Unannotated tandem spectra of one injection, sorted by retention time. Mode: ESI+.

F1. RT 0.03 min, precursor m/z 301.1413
mz: [59.0615,91.9288,91.9346,102.0916,106.0656,138.1141,154.9956,301.1417]
rel: [8,20,20,14,47,7,9,1000]

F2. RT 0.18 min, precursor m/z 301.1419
mz: [89.0603,91.9314,102.0918,106.0656,142.1502,151.0394,200.8979,203.9962,301.1417]
rel: [13,75,37,62,9,9,11,10,1000]

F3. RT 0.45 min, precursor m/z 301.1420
mz: [91.9318,98.0610,102.0919,106.0656,301.1415]
rel: [49,10,15,52,1000]

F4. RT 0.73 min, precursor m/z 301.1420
mz: [89.0603,91.9330,102.0920,106.0657,301.1420]
rel: [17,51,28,63,1000]

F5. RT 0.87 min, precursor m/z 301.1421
mz: [91.9286,91.9335,97.9160,102.0918,106.0660,116.0298,219.1860,293.3321,301.1417]
rel: [14,22,11,22,74,9,12,11,1000]

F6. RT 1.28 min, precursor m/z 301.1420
mz: [57.9495,59.0611,86.0573,91.9337,102.0918,106.0658,118.9083,167.9266,301.1415]
rel: [11,16,12,13,26,84,13,11,1000]

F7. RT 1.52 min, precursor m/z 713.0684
mz: [71.0378,91.9317,177.0434,179.0410,181.0375,264.9873,283.0502,285.0472,287.0439,338.0496,340.0488,354.9275,625.0153,669.0048]
rel: [167,471,964,1000,148,128,330,809,493,651,571,144,290,528]

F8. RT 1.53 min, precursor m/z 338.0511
mz: [59.0613,83.0500,103.0765,112.1002,113.0005,174.9840,213.0535,220.9575,238.9668,243.0086,256.9323,260.9878,279.0403,302.0203]
rel: [1000,279,98,68,73,71,58,61,172,62,82,93,71,168]

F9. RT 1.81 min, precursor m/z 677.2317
mz: [59.0612,80.9487,321.1310,322.1337,344.1777,358.1505,373.1762,379.0875,462.2023,494.2317,641.2390]
rel: [144,110,1000,106,92,46,233,201,107,86,123]

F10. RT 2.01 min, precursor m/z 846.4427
mz: [69.0343,107.0860,119.0859,120.0892,135.0807,415.2120]
rel: [56,126,1000,45,300,242]

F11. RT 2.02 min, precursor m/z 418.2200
mz: [59.0613,119.0859,120.0892,121.0926]
rel: [53,1000,641,174]

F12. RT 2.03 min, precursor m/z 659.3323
mz: [95.0245,105.0704,113.0350,141.0660,245.1286]
rel: [99,115,369,1000,186]

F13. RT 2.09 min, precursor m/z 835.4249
mz: [91.9294,153.0735,287.1466,421.2199,422.2236]
rel: [85,151,187,1000,138]

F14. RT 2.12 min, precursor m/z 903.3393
mz: [98.9759,116.9863,124.9912,143.0017,161.0120,185.0122,251.0591,259.0650,277.0746,438.1988,453.1597,471.1700,489.1328,490.1358]
rel: [197,83,123,349,174,205,76,64,120,53,159,232,1000,121]

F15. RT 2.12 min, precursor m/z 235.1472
mz: [86.0971,91.9328,104.0721,113.0599,133.0652,159.0655,167.0832,194.1543,220.1250,221.1283,235.1485]
rel: [398,44,41,40,62,154,54,416,919,48,1000]

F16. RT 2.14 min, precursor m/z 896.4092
mz: [69.0343,83.0499,107.0860,119.0859,120.0892,135.0807,281.1391,331.1304,377.0931,387.1928,415.2117,416.2144,433.1535,465.1803]
rel: [61,55,106,1000,45,325,41,111,44,60,346,51,93,241]

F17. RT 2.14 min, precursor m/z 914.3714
mz: [98.9760,116.9865,119.0857,124.9914,143.0017,161.0123,185.0128,251.0587,259.0643,277.0761,453.1558,471.1708,499.1640,500.1705]
rel: [261,60,57,162,384,154,169,127,64,59,197,217,1000,317]

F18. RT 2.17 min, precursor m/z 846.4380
mz: [69.0343,107.0860,119.0859,135.0807,281.1389,415.2118]
rel: [65,93,1000,304,46,326]

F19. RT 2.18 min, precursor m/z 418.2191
mz: [119.0859,120.0891,121.0925]
rel: [1000,702,187]

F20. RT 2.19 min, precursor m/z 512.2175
mz: [55.0219,57.0708,83.0498,113.0002,127.0157,165.0312,181.0261,189.0313,195.0419,313.1203,369.1818,439.1285,495.1913,496.1947]
rel: [42,49,375,93,55,124,141,127,820,83,65,260,1000,141]

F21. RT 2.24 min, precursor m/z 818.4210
mz: [91.9337,107.0861,119.0859,135.0807,175.0152,331.1307,387.1930,415.2112]
rel: [96,113,1000,293,78,130,131,397]

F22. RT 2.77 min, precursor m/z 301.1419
mz: [91.9293,91.9346,93.0581,102.0920,106.0658,230.2487,256.2642,257.2668,283.1761,301.1422]
rel: [36,32,20,42,115,76,79,22,42,1000]

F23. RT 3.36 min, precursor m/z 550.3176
mz: [59.0612,107.0857,119.0859,133.0653,135.0805,237.1635,309.1375,532.3822]
rel: [69,51,1000,139,48,120,45,50]

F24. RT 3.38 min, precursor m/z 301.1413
mz: [91.9291,94.1084,102.0915,106.0660,166.9010,218.1640,283.1750,301.1422]
rel: [44,22,39,93,25,20,33,1000]

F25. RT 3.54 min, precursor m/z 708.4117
mz: [59.0612,83.0500,91.9335,111.0446,119.0859,133.0649,219.1744,259.1704,277.1044,539.2992,621.9327,673.3718,674.3724,698.7354]
rel: [61,42,119,147,1000,267,178,303,50,69,45,257,72,41]

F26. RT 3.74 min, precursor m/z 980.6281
mz: [86.0970,91.9303,91.9354,104.1080,125.0009,184.0735,496.3415,497.3435]
rel: [190,144,40,43,41,1000,340,45]

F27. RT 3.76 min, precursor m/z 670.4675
mz: [70.0660,88.0764,91.9316,119.0859,186.0584,187.0609,256.2641,402.3206,536.3949,537.4029,670.4670]
rel: [46,105,44,274,1000,84,429,147,356,42,403]

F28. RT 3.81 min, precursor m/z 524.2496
mz: [86.0972,125.0000,184.0736,185.0773,186.0785,524.2501]
rel: [164,103,1000,270,73,417]

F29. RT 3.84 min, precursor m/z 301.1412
mz: [75.0495,91.9289,91.9348,102.0915,106.0658,216.0374,279.1641,282.2731,286.2718,301.1429]
rel: [23,82,54,45,173,28,34,30,33,1000]

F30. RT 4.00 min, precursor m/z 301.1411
mz: [58.0663,88.9246,91.9286,91.9348,102.0924,106.0656,301.1427]
rel: [27,25,70,100,39,195,1000]

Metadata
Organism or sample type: Homo sapiens
MS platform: Q-Exactive
Preparation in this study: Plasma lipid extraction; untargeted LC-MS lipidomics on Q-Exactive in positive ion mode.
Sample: method: positive mode LC-MS, Q-Exactive; material: plasma; clinical group: early-stage lung cancer
Data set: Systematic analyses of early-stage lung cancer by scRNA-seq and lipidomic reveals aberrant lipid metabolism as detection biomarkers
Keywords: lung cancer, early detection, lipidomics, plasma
